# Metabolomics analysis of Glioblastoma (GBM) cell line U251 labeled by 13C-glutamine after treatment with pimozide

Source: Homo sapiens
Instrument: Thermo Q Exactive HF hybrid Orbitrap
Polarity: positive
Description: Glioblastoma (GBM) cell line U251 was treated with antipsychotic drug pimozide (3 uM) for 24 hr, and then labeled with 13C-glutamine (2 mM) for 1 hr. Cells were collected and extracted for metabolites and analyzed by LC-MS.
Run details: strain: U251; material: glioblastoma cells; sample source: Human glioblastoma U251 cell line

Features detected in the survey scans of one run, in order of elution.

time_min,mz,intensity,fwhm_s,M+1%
19.55,294.263,2.2e5,3,19
19.56,241.216,2.9e5,3,-
19.57,295.226,3.5e5,3,20
19.58,309.205,2.7e5,5,18
19.60,219.195,4.7e5,2,11
19.60,236.222,3.5e5,2,13
19.60,74.096,3.2e5,4,-
19.60,200.201,8.7e5,3,13
19.61,325.200,2.2e5,3,18
19.66,372.135,2.4e5,2,21
19.66,344.103,2.2e5,2,20
19.66,349.059,1.5e5,2,23
19.66,327.077,9.8e5,2,19
19.67,74.096,3.3e5,4,6
19.68,326.377,3.0e5,3,25
19.69,518.321,2.8e5,2,25
19.74,258.279,1.7e5,14,-
19.74,74.060,2.3e5,10,-
19.76,289.153,1.5e5,3,-
19.76,98.984,1.8e5,4,-
19.77,522.355,1.7e5,2,30
19.78,319.223,4.6e5,3,20
19.78,314.268,4.7e5,4,20
19.78,342.299,2.3e5,3,28
19.79,214.216,2.9e5,3,14
19.81,342.169,1.8e5,2,-
19.82,347.124,5.1e5,2,21
19.82,207.116,3.1e5,2,16
19.82,370.200,2.6e5,2,24
19.82,179.085,1.8e5,2,15
19.88,235.169,5.2e5,2,13
19.89,74.096,3.9e5,15,-
19.89,74.060,2.3e5,43,-
19.89,162.907,1.6e5,110,-
19.89,303.252,2.5e5,2,19
19.90,109.101,3.4e5,3,-
19.90,365.135,3.9e5,2,21
19.91,249.184,3.5e5,2,14
19.92,544.337,2.1e5,3,33
19.92,425.286,1.6e5,2,-
